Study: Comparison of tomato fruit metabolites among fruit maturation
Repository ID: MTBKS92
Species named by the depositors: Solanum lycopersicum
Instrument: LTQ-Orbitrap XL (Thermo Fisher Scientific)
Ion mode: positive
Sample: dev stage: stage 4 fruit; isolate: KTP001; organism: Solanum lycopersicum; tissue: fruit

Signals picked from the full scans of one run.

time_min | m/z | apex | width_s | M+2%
17.43 | 207.159 | 1.8e5 | 23 | -
17.43 | 252.217 | 7.2e4 | 18 | -
17.43 | 327.078 | 6.5e4 | 11 | -
17.43 | 679.187 | 5.7e4 | 11 | -
17.43 | 282.079 | 5.7e4 | 9 | -
17.43 | 235.185 | 4.1e4 | 34 | -
17.43 | 578.007 | 3.7e4 | 14 | -
17.43 | 578.063 | 3.5e4 | 20 | -
17.46 | 577.838 | 5.0e4 | 9 | -
17.46 | 694.292 | 4.4e4 | 9 | -
17.49 | 132.004 | 5.3e4 | 294 | -
17.49 | 577.884 | 3.9e4 | 11 | -
17.49 | 312.998 | 3.5e4 | 39 | -
17.52 | 476.191 | 1.2e5 | 11 | -
17.52 | 581.186 | 1.1e5 | 11 | -
17.52 | 563.176 | 5.9e4 | 11 | -
17.55 | 348.274 | 3.6e4 | 20 | -
17.58 | 465.103 | 2.7e5 | 12 | -
17.58 | 325.057 | 6.1e4 | 9 | -
17.58 | 449.108 | 6.0e4 | 10 | -
17.58 | 434.238 | 4.9e4 | 22 | -
17.58 | 633.143 | 4.3e4 | 9 | -
17.58 | 371.206 | 3.8e4 | 18 | -
17.61 | 436.218 | 1.4e5 | 12 | -
17.61 | 272.186 | 4.1e4 | 29 | -
17.61 | 577.765 | 3.9e4 | 16 | -
17.66 | 724.266 | 1.4e5 | 12 | -
17.66 | 209.154 | 4.0e4 | 11 | -
17.73 | 330.134 | 5.1e4 | 13 | -
17.73 | 577.755 | 3.7e4 | 57 | -
17.76 | 535.202 | 6.7e4 | 11 | -
17.82 | 327.086 | 4.0e4 | 7 | -
17.92 | 327.080 | 4.0e4 | 19 | -
17.95 | 327.075 | 3.5e4 | 24 | -
17.98 | 800.346 | 4.1e4 | 9 | -
18.01 | 727.208 | 7.5e4 | 17 | -
18.01 | 577.687 | 3.4e4 | 22 | -
18.13 | 327.070 | 4.8e4 | 24 | -
18.13 | 577.672 | 4.6e4 | 15 | -
18.16 | 592.224 | 8.8e4 | 13 | -
18.16 | 327.053 | 5.0e4 | 18 | -
18.22 | 577.770 | 5.3e4 | 20 | -
18.26 | 577.538 | 4.6e4 | 13 | -
18.26 | 506.202 | 3.6e4 | 13 | -
18.29 | 199.283 | 6.8e4 | 35 | -
18.29 | 190.065 | 3.6e4 | 99 | -
18.35 | 327.043 | 4.9e4 | 17 | -
18.35 | 410.144 | 4.5e4 | 11 | -
18.41 | 199.280 | 6.5e4 | 17 | -
18.41 | 327.062 | 6.4e4 | 20 | -
18.41 | 167.107 | 3.7e4 | 41 | -
18.41 | 538.228 | 3.5e4 | 11 | -
18.44 | 371.206 | 9.7e4 | 13 | -
18.44 | 209.154 | 8.0e4 | 13 | -
18.44 | 191.143 | 3.7e4 | 17 | -
18.47 | 448.211 | 1.2e5 | 13 | -
18.47 | 305.105 | 7.6e4 | 13 | -
18.47 | 350.217 | 3.6e4 | 28 | -
18.50 | 342.134 | 3.5e4 | 9 | -
18.53 | 569.186 | 1.4e5 | 9 | -
18.53 | 130.008 | 4.0e4 | 245 | -
18.56 | 195.088 | 2.8e5 | 70 | -
18.56 | 127.039 | 2.5e5 | 82 | -
18.56 | 327.066 | 5.6e4 | 11 | -
18.56 | 472.175 | 4.4e4 | 11 | -
18.56 | 577.807 | 3.8e4 | 13 | -
18.62 | 698.302 | 7.4e4 | 9 | -
18.62 | 812.443 | 3.5e4 | 9 | -
18.65 | 562.192 | 9.6e4 | 13 | -
18.65 | 344.149 | 6.7e4 | 11 | -
18.65 | 235.175 | 5.1e4 | 22 | -
18.65 | 235.186 | 4.9e4 | 30 | -
18.65 | 577.758 | 3.7e4 | 33 | -
18.69 | 499.123 | 1.9e5 | 13 | -
18.69 | 147.031 | 6.7e4 | 108 | -
18.69 | 199.283 | 6.7e4 | 43 | -
18.72 | 517.134 | 1.9e5 | 11 | -
18.75 | 1003.403 | 1.4e5 | 11 | 12
18.75 | 177.034 | 3.5e4 | 30 | -
18.81 | 435.128 | 7.2e4 | 15 | -
18.81 | 273.076 | 6.7e4 | 13 | -
18.81 | 327.059 | 5.5e4 | 11 | -
18.81 | 235.184 | 4.8e4 | 22 | -
18.87 | 577.634 | 5.0e4 | 9 | -
18.90 | 195.088 | 2.9e5 | 39 | -
18.90 | 577.776 | 3.8e4 | 19 | -
18.93 | 772.448 | 1.9e5 | 11 | -
18.93 | 303.090 | 7.1e4 | 15 | -
18.93 | 623.315 | 6.4e4 | 11 | -
18.93 | 610.395 | 4.4e4 | 9 | -
18.93 | 492.244 | 3.4e4 | 17 | -
18.96 | 577.898 | 3.7e4 | 19 | -
18.99 | 327.068 | 6.8e4 | 19 | -
18.99 | 754.437 | 5.7e4 | 9 | -
18.99 | 201.149 | 5.0e4 | 13 | -
19.02 | 325.113 | 2.0e5 | 11 | -
19.02 | 457.155 | 1.8e5 | 11 | -
19.02 | 652.406 | 1.6e5 | 11 | -
19.02 | 163.060 | 9.2e4 | 34 | -
19.02 | 440.249 | 4.4e4 | 13 | -
19.02 | 634.395 | 4.3e4 | 8 | -
19.02 | 976.512 | 3.7e4 | 9 | -
19.02 | 259.081 | 3.7e4 | 11 | -
19.06 | 644.320 | 3.0e5 | 11 | -
19.06 | 810.916 | 1.3e5 | 13 | -
19.06 | 432.698 | 5.4e4 | 9 | -
19.09 | 577.828 | 4.2e4 | 8 | -
19.12 | 568.239 | 8.6e4 | 11 | -
19.12 | 343.102 | 8.2e4 | 11 | -
19.12 | 577.951 | 3.6e4 | 11 | -
19.15 | 952.512 | 3.5e4 | 9 | -
19.15 | 577.700 | 3.4e4 | 27 | -
19.18 | 841.351 | 1.7e5 | 13 | -
19.18 | 713.346 | 3.7e4 | 11 | -
19.21 | 327.044 | 5.5e4 | 21 | -
19.21 | 743.325 | 5.2e4 | 9 | -
19.21 | 209.117 | 4.4e4 | 17 | -
19.21 | 302.233 | 3.4e4 | 10 | -
19.25 | 695.292 | 5.1e4 | 11 | -
19.28 | 145.050 | 2.8e5 | 168 | -
19.28 | 628.406 | 2.5e5 | 10 | -
19.28 | 772.448 | 1.1e5 | 11 | -
19.28 | 318.227 | 5.0e4 | 11 | -
19.28 | 577.640 | 4.5e4 | 26 | -
19.28 | 610.395 | 4.5e4 | 10 | -
19.28 | 577.537 | 4.0e4 | 10 | -
19.28 | 542.780 | 3.8e4 | 10 | -
19.31 | 327.052 | 5.9e4 | 21 | -
19.31 | 660.250 | 4.3e4 | 8 | -
19.34 | 487.123 | 2.3e5 | 9 | -
19.34 | 503.191 | 4.8e4 | 11 | -
19.34 | 577.676 | 3.6e4 | 34 | -
19.34 | 577.689 | 3.5e4 | 19 | -
19.37 | 505.134 | 9.0e4 | 9 | -
19.37 | 300.123 | 9.0e4 | 13 | -
19.41 | 595.166 | 4.8e4 | 13 | -
19.44 | 462.227 | 1.7e5 | 13 | -
19.44 | 492.244 | 6.3e4 | 15 | -
19.47 | 499.123 | 2.5e5 | 11 | -
19.47 | 327.046 | 5.8e4 | 13 | -
19.50 | 537.124 | 6.2e4 | 9 | -
19.50 | 517.134 | 5.0e4 | 13 | -
19.50 | 288.180 | 4.5e4 | 9 | -
19.50 | 283.154 | 3.7e4 | 36 | -
19.50 | 225.112 | 3.6e4 | 37 | -
19.53 | 577.845 | 3.7e4 | 35 | -
19.59 | 466.228 | 4.0e4 | 15 | -
19.62 | 327.056 | 4.9e4 | 20 | -
19.68 | 273.170 | 1.2e5 | 11 | -
19.68 | 255.159 | 7.1e4 | 24 | -
19.68 | 368.191 | 5.8e4 | 13 | -
19.68 | 327.036 | 4.8e4 | 19 | -
19.68 | 436.342 | 4.7e4 | 35 | -
19.72 | 325.092 | 2.6e5 | 11 | -
19.72 | 163.039 | 1.1e5 | 11 | -
19.72 | 199.284 | 6.7e4 | 58 | -
19.72 | 524.176 | 6.1e4 | 13 | -
19.72 | 435.222 | 6.0e4 | 11 | -
19.72 | 237.148 | 5.2e4 | 15 | -
19.75 | 507.150 | 2.4e5 | 11 | -
19.75 | 567.171 | 7.7e4 | 9 | -
19.75 | 181.050 | 3.7e4 | 15 | -
19.75 | 577.927 | 3.6e4 | 17 | -
19.78 | 577.901 | 3.6e4 | 11 | -
19.81 | 665.282 | 1.5e5 | 13 | -
19.81 | 592.223 | 3.9e4 | 9 | -
19.87 | 577.805 | 4.2e4 | 39 | -
19.90 | 235.174 | 5.5e4 | 7 | -
19.90 | 235.186 | 5.2e4 | 14 | -
19.93 | 474.233 | 3.6e4 | 10 | -
19.96 | 327.061 | 6.3e4 | 16 | -
19.96 | 577.536 | 3.5e4 | 23 | -
19.99 | 433.113 | 3.9e4 | 12 | -
20.02 | 199.287 | 5.1e4 | 12 | -
20.02 | 440.152 | 3.4e4 | 14 | -
20.04 | 695.293 | 2.4e5 | 10 | -
20.04 | 677.282 | 1.5e5 | 10 | -
20.04 | 121.122 | 6.5e4 | 146 | -
20.04 | 513.197 | 4.4e4 | 12 | -
20.07 | 340.152 | 6.9e4 | 9 | -
20.10 | 814.458 | 1.8e5 | 11 | 15
20.10 | 295.102 | 9.3e4 | 11 | -
20.10 | 325.113 | 4.7e4 | 14 | -
20.10 | 644.320 | 4.5e4 | 11 | -
20.10 | 457.155 | 4.1e4 | 11 | -
20.13 | 327.055 | 5.4e4 | 7 | -
20.13 | 652.406 | 4.1e4 | 11 | -
20.22 | 327.034 | 5.8e4 | 6 | -
20.25 | 577.926 | 3.6e4 | 24 | -
20.29 | 325.092 | 8.7e4 | 11 | -
20.29 | 577.620 | 4.6e4 | 13 | -
20.29 | 209.117 | 4.2e4 | 17 | -
20.32 | 489.139 | 3.5e4 | 11 | -
20.38 | 290.142 | 9.1e4 | 11 | -
20.38 | 327.064 | 5.0e4 | 9 | -
20.38 | 439.196 | 3.5e4 | 13 | -
20.41 | 330.134 | 2.9e5 | 13 | -
20.41 | 457.207 | 1.8e5 | 13 | -
20.41 | 199.280 | 6.4e4 | 17 | -
20.41 | 578.015 | 4.1e4 | 9 | -
